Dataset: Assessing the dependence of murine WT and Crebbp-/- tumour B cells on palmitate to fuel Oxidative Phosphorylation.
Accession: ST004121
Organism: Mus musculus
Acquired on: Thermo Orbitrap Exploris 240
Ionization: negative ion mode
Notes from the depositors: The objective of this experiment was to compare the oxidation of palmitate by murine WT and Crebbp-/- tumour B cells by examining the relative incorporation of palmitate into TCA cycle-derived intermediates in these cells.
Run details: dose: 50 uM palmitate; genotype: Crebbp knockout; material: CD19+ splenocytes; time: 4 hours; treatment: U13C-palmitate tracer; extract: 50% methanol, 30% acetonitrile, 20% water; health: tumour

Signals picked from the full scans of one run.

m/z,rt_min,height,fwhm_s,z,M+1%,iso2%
586.817,15.17,7.4e4,5,-,-,-
110.216,15.17,7.3e4,10,-,-,-
220.919,15.17,7.0e4,6,-,-,-
652.789,15.19,6.5e5,11,-,-,-
246.942,15.19,6.3e5,13,-,-,-
613.298,15.19,5.9e5,9,-,-,-
877.707,15.19,5.1e5,21,-,-,-
860.047,15.19,4.3e5,20,-,-,-
560.316,15.19,3.9e5,14,2,59,-
389.877,15.19,3.2e5,10,-,-,-
154.994,15.19,3.0e5,10,-,-,-
124.002,15.19,3.0e5,14,-,-,-
727.779,15.19,2.7e5,14,-,-,-
91.637,15.19,2.5e5,12,-,-,-
115.001,15.19,2.5e5,17,-,-,-
537.832,15.19,2.3e5,6,-,-,-
711.433,15.19,2.2e5,9,-,-,-
122.964,15.19,2.2e5,6,-,-,-
754.750,15.19,2.1e5,10,-,-,-
71.011,15.19,2.1e5,20,-,-,-
789.738,15.19,2.1e5,9,-,-,-
788.088,15.19,2.0e5,14,-,-,-
293.920,15.19,1.8e5,10,-,-,-
823.410,15.19,1.8e5,10,-,-,-
187.955,15.19,1.7e5,12,-,-,-
253.927,15.19,1.5e5,11,-,-,-
768.082,15.19,1.5e5,16,-,-,-
454.352,15.19,1.5e5,9,2,67,-
750.262,15.19,1.5e5,7,2,61,-
286.891,15.19,1.4e5,9,-,-,-
886.727,15.19,1.4e5,6,-,-,-
73.726,15.19,1.3e5,6,-,-,-
220.966,15.19,1.1e5,10,-,-,-
115.076,15.19,9.7e4,12,-,-,-
224.999,15.19,9.6e4,6,-,-,-
374.890,15.19,9.6e4,14,-,-,-
864.743,15.19,9.3e4,8,-,-,-
163.994,15.19,8.5e4,14,-,-,-
124.040,15.19,8.1e4,8,-,-,-
76.198,15.19,7.1e4,22,-,-,-
